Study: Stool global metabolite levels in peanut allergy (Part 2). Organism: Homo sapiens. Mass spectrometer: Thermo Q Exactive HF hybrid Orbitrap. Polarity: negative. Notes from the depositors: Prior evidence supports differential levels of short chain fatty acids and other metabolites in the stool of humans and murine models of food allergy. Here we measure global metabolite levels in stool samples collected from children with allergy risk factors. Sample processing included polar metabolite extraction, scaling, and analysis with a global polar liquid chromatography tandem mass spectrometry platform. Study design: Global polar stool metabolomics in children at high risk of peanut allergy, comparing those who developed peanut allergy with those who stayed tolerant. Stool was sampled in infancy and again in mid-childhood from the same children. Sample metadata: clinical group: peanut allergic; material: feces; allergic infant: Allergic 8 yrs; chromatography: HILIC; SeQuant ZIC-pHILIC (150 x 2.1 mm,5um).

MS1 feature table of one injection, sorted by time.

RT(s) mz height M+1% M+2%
278 152.5630 7.3e4 - -
278 106.0401 7.0e4 - -
278 245.1465 6.4e4 - -
278 80.0106 5.9e4 - -
278 88.0393 5.0e4 - -
278 170.0943 5.0e4 - -
278 103.0665 4.8e4 - -
278 156.0966 4.4e4 - -
278 91.0390 4.4e4 - -
279 116.9338 1.5e5 - -
279 144.9748 1.5e5 - -
279 232.0283 1.2e5 - -
279 127.0756 7.6e4 - -
279 196.0615 7.4e4 - -
279 196.8663 5.6e4 - -
279 256.1679 5.2e4 - -
279 195.0770 4.7e4 - -
280 98.0238 5.9e4 - -
280 116.0708 5.9e4 - -
280 209.0450 4.7e4 - -
280 272.1616 4.5e4 - -
280 187.0969 4.5e4 - -
282 100.9847 2.7e5 - -
282 185.0449 1.6e5 - -
282 143.1072 1.3e5 - -
282 258.0803 5.1e4 - -
282 194.8688 4.7e4 - -
283 271.0611 2.5e5 - -
283 123.9014 1.7e5 - -
283 105.9351 1.2e5 - -
283 136.0479 5.8e4 - -
283 381.1922 5.4e4 - -
284 101.0422 1.9e5 - -
284 189.0299 1.5e5 - -
284 212.0558 1.1e5 - -
284 175.0607 1.0e5 - -
284 199.1084 5.3e4 - -
284 194.0822 4.8e4 - -
284 240.0875 4.4e4 - -
285 125.8984 6.3e4 - -
285 257.0775 6.0e4 - -
287 144.9748 1.7e5 - -
287 123.9014 1.0e5 - -
287 157.0500 5.3e4 - -
288 117.0314 1.2e5 - -
288 189.0303 1.2e5 - -
288 127.0758 6.1e4 - -
288 113.0233 5.7e4 - -
289 188.0711 2.8e5 - -
289 125.0595 2.1e5 - -
289 87.0585 1.5e5 - -
289 120.0197 8.7e4 - -
289 154.0866 8.2e4 - -
289 152.0820 7.9e4 - -
289 213.0397 5.9e4 - -
289 161.0984 5.6e4 - -
289 149.0603 5.2e4 - -
289 131.0339 5.0e4 - -
289 74.9896 4.9e4 - -
289 93.0178 4.4e4 - -
291 117.0323 1.1e5 - -
291 83.0128 8.0e4 - -
291 185.1175 4.9e4 - -
292 101.0784 2.0e5 - -
292 117.0779 1.0e5 - -
292 152.0825 9.2e4 - -
292 111.0192 5.8e4 - -
292 178.4422 5.4e4 - -
292 156.0968 4.4e4 - -
293 300.0909 6.9e4 - -
293 119.0400 6.8e4 - -
294 612.0478 1.8e5 36 105
294 144.9748 1.5e5 - -
294 183.1024 8.9e4 - -
294 234.6290 8.3e4 - -
294 113.0236 8.0e4 - -
294 458.1236 7.5e4 - -
294 215.0377 6.4e4 - -
294 196.0690 5.6e4 - -
294 168.0659 5.1e4 - -
294 252.0878 4.8e4 - -
295 106.0401 7.9e4 - -
295 201.0088 7.5e4 - -
295 147.0651 5.7e4 - -
295 202.6295 4.9e4 - -
295 125.3671 4.6e4 - -
295 197.1175 4.5e4 - -
297 118.9932 8.0e4 - -
297 619.2769 6.9e4 - -
297 272.0855 6.8e4 - -
297 605.2976 6.4e4 - -
297 279.1348 5.1e4 - -
297 359.2076 4.5e4 - -
298 126.0318 1.6e5 - -
298 101.0778 1.5e5 - -
298 143.1071 1.4e5 - -
298 93.0336 1.1e5 - -
298 149.0271 1.0e5 - -
298 154.0867 8.7e4 - -
298 118.9924 7.9e4 - -
298 327.1082 7.5e4 - -
298 278.0338 7.4e4 - -
298 131.0343 7.3e4 - -
298 192.5815 7.2e4 - -
298 73.0285 7.0e4 - -
298 269.0934 6.8e4 - -
298 299.0771 6.6e4 - -
298 215.1034 6.2e4 - -
298 209.0174 6.1e4 - -
298 166.0503 5.9e4 - -
298 185.0926 5.8e4 - -
298 439.2693 5.7e4 - -
298 322.2383 5.7e4 - -
298 210.1254 5.6e4 - -
298 265.1193 5.4e4 - -
298 237.0877 5.0e4 - -
300 151.0503 2.2e5 - -
300 269.0665 2.1e5 - -
300 176.0378 1.7e5 - -
300 87.0540 1.6e5 - -
300 185.0452 1.4e5 - -
300 130.0865 1.2e5 - -
300 273.0976 9.5e4 - -
300 166.0500 8.9e4 - -
300 169.0495 8.9e4 - -
300 227.0922 7.8e4 - -
300 250.1041 7.3e4 - -
300 245.1027 6.9e4 - -
300 197.0811 6.6e4 - -
300 116.0709 6.4e4 - -
300 155.0946 5.0e4 - -
300 256.8048 4.7e4 - -
301 144.9747 1.8e5 - -
301 176.0381 1.2e5 - -
301 302.1455 1.1e5 - -
301 232.1376 1.1e5 - -
301 201.1127 9.4e4 - -
301 165.0275 8.9e4 - -
301 339.1086 7.8e4 - -
301 251.0556 7.5e4 - -
301 235.1122 6.9e4 - -
301 103.9978 6.8e4 - -
301 616.0412 6.7e4 - -
301 292.1186 6.5e4 - -
301 118.0583 5.8e4 - -
301 124.7035 5.7e4 - -
302 115.0754 3.1e5 - -
302 241.0714 1.8e5 - -
302 150.0965 1.6e5 - -
302 286.1774 1.4e5 - -
302 121.0287 1.2e5 - -
302 213.0402 1.1e5 - -
302 201.0097 1.0e5 - -
302 170.0816 1.0e5 - -
302 209.0926 7.5e4 - -
302 245.1392 7.0e4 - -
302 219.0324 6.0e4 - -
302 116.9333 5.9e4 - -
302 240.1362 5.7e4 - -
302 385.7101 5.2e4 - -
302 233.1462 4.3e4 - -
304 231.0868 2.6e5 - -
304 181.0608 1.3e5 - -
304 102.0632 1.2e5 - -
304 157.1226 1.2e5 - -
304 157.0501 9.3e4 - -
304 230.1474 8.2e4 - -
304 304.2281 7.1e4 - -
304 168.4264 6.8e4 - -
304 107.8819 6.5e4 - -
304 289.1654 6.4e4 - -
304 77.7677 5.4e4 - -
305 233.6209 1.7e5 - -
305 215.9753 1.4e5 - -
305 257.0664 1.2e5 - -
305 181.0615 1.1e5 - -
305 322.1282 1.1e5 - -
305 299.1032 9.9e4 - -
305 184.1098 9.6e4 - -
305 121.0114 8.7e4 - -
305 270.0474 8.2e4 - -
305 155.0341 7.7e4 - -
305 121.7896 5.5e4 - -
305 96.2300 5.1e4 - -
306 121.0122 1.8e5 - -
306 468.2494 1.7e5 - -
306 120.0198 1.4e5 - -
306 289.0716 1.3e5 - -
306 488.2399 1.1e5 - -
306 193.9946 1.1e5 - -
306 325.0924 1.1e5 - -
306 244.1124 1.0e5 - -
306 239.0556 8.8e4 - -
306 131.0341 8.2e4 - -
306 133.0497 7.4e4 - -
307 125.0099 2.7e5 - -
307 86.8516 2.3e5 - -
307 244.1179 1.8e5 - -
307 99.0442 1.2e5 - -
307 161.0447 1.1e5 - -
307 269.1026 9.7e4 - -
307 119.0400 9.2e4 - -
307 213.1241 9.1e4 - -
307 227.0555 8.9e4 - -
307 140.0820 7.7e4 - -
307 249.0877 7.4e4 - -
307 231.0505 7.0e4 - -
307 199.0969 6.7e4 - -
309 115.0755 2.9e5 - -
309 138.0551 2.3e5 - -
309 153.0661 9.1e4 - -
309 77.9431 6.7e4 - -
309 208.0610 6.4e4 - -
310 144.0658 2.6e5 - -
310 130.0866 1.2e5 - -
310 343.1032 8.5e4 - -
310 170.0450 7.4e4 - -
310 229.1075 7.3e4 - -
310 256.1299 7.2e4 - -
310 86.3651 7.2e4 - -
311 197.0448 2.7e5 - -
311 213.0763 2.4e5 - -
311 150.0966 2.3e5 - -
311 231.0871 2.3e5 - -
311 301.2016 1.7e5 - -
311 89.0505 1.7e5 - -
311 183.1019 1.5e5 - -
311 285.0978 1.4e5 - -
311 261.0876 1.2e5 - -
311 131.0704 1.1e5 - -
311 215.0919 1.1e5 - -
311 214.0715 8.8e4 - -
311 148.0688 7.9e4 - -
311 281.2483 7.2e4 - -
311 115.0389 5.6e4 - -
313 487.2366 3.2e5 - -
313 331.1184 3.0e5 - -
313 100.9846 2.7e5 - -
313 193.0498 1.8e5 - -
313 183.0656 1.5e5 - -
313 140.0822 9.3e4 - -
313 171.0656 8.7e4 - -
313 297.0978 8.1e4 - -
313 234.1693 4.4e4 - -
314 219.0871 3.2e5 8 -
314 196.0608 2.5e5 - -
314 217.0713 2.5e5 - -
314 144.9745 1.3e5 - -
314 171.0291 1.1e5 - -
314 225.0762 1.0e5 - -
314 466.2349 7.5e4 - -
314 154.4229 6.8e4 - -
315 287.1862 1.8e5 - -
315 468.2138 1.0e5 - -
315 244.1189 1.0e5 - -
315 293.1507 9.6e4 - -
315 87.1016 9.4e4 - -
315 275.1035 9.4e4 - -
315 363.1444 9.3e4 - -
315 145.0498 8.0e4 - -
315 268.1191 7.8e4 - -
315 368.2157 7.6e4 - -
315 107.8830 7.0e4 - -
315 96.2282 6.8e4 - -
315 86.9859 6.1e4 - -
317 138.0551 3.0e5 - -
317 133.9907 1.8e5 - -
317 114.0551 1.5e5 - -
317 143.1071 1.5e5 - -
317 253.0714 1.4e5 - -
317 233.6028 1.2e5 - -
317 210.1251 8.2e4 - -
317 86.3670 6.5e4 - -
317 77.9458 5.9e4 - -
317 70.6996 4.5e4 - -
318 88.0620 2.4e5 - -
318 211.0606 1.9e5 - -
318 166.0537 1.5e5 - -
318 169.0169 1.4e5 - -
318 243.1233 1.3e5 - -
318 161.0981 1.2e5 - -
318 228.0873 9.5e4 - -
318 183.0764 9.1e4 - -
318 254.1032 9.0e4 - -
318 107.8846 4.3e4 - -
320 254.1521 1.8e5 - -
320 169.0499 1.7e5 - -
320 211.0716 1.3e5 - -
320 96.9686 1.0e5 - -
320 87.0124 9.6e4 - -
320 309.0977 9.5e4 - -
320 91.0540 8.5e4 - -
320 296.1137 7.8e4 - -
320 332.1221 7.5e4 - -
321 87.2370 3.3e5 - -
321 138.0553 2.6e5 - -
321 169.7698 1.9e5 - -
321 123.0264 1.7e5 - -
321 240.0330 1.6e5 - -
321 315.1083 1.1e5 - -
321 175.0968 9.7e4 - -
321 245.1461 8.8e4 - -
321 246.1341 7.9e4 - -
321 333.1342 7.4e4 - -
323 189.0762 3.1e5 - -
323 470.2296 2.1e5 30 -
323 169.0986 1.7e5 - -
323 233.1030 1.4e5 - -
323 133.9911 1.4e5 - -
323 302.1718 1.1e5 - -
323 185.0566 1.1e5 - -
323 224.0559 1.1e5 - -
323 222.0877 1.0e5 - -
323 224.1038 8.2e4 - -
323 345.0976 7.8e4 - -
323 197.0926 7.4e4 - -
323 323.2070 6.9e4 - -
323 233.1467 6.6e4 - -
323 170.0944 5.8e4 - -
323 355.1033 5.0e4 - -
324 234.6106 3.1e5 - -
324 146.4226 7.6e4 - -
324 287.1502 6.0e4 - -
324 250.1041 5.5e4 48 -
325 319.1296 1.3e5 - -
325 511.3276 1.3e5 - -
325 174.0760 1.1e5 - -
325 170.1045 1.1e5 - -
325 114.0552 9.8e4 - -
325 154.0137 8.5e4 - -
325 116.0706 7.6e4 - -
325 509.3124 6.9e4 - -
325 183.0771 6.6e4 - -
325 91.0387 5.1e4 - -
327 289.1656 8.3e4 - -
327 175.0243 6.7e4 - -
327 325.0864 6.5e4 - -
327 126.0676 5.6e4 - -
327 89.0508 5.5e4 - -
327 168.4263 4.6e4 - -
328 169.0982 1.9e5 - -
328 232.1383 1.1e5 - -
328 257.1029 9.7e4 - -
328 130.0865 9.6e4 - -
328 99.0442 7.9e4 - -
328 143.0341 7.6e4 - -
328 172.1096 7.0e4 - -
328 139.0027 6.7e4 - -
328 92.0205 6.5e4 - -
328 239.0920 6.4e4 - -
328 345.2279 5.9e4 - -
328 272.1613 5.7e4 - -
328 87.0080 5.2e4 - -
329 100.9846 2.7e5 - -
329 126.9521 2.0e5 - -
329 144.9749 1.9e5 - -
329 154.0141 1.6e5 - -
329 263.0923 1.5e5 - -
329 235.1124 1.3e5 - -
329 301.0927 9.8e4 - -
329 146.0601 8.7e4 - -
329 190.0973 8.2e4 - -
329 251.0771 7.1e4 - -
329 228.0334 6.9e4 - -
329 294.0982 6.3e4 - -
329 239.0928 6.1e4 - -
329 167.0344 5.8e4 - -
329 102.0633 5.7e4 - -
329 126.0551 5.1e4 - -
329 165.0409 4.7e4 - -
329 254.6537 4.6e4 - -
329 271.0571 4.4e4 - -
329 332.1823 4.4e4 - -
330 227.0669 2.5e5 - -
330 367.2128 1.8e5 - -
330 225.0876 1.7e5 - -
330 85.0285 6.8e4 - -
330 116.0708 6.3e4 - -
330 114.9353 6.1e4 - -
330 214.1079 5.1e4 - -
330 230.1030 5.1e4 - -
330 186.0765 4.9e4 - -
330 166.0581 4.7e4 - -
330 247.1549 4.4e4 - -
330 123.9008 4.3e4 - -
332 169.7705 2.8e5 37 -
332 185.0557 8.7e4 - -
332 154.0867 7.9e4 - -
332 121.0287 7.3e4 - -
332 212.0326 5.6e4 - -
332 242.1520 4.7e4 - -
333 126.9522 2.3e5 - -
333 119.0165 1.4e5 - -
333 169.0501 7.0e4 - -
333 135.0731 5.5e4 - -
333 215.1034 5.2e4 - -
333 210.0879 5.2e4 - -
333 124.0395 5.0e4 - -
333 161.0813 4.6e4 - -
333 185.1177 4.5e4 - -
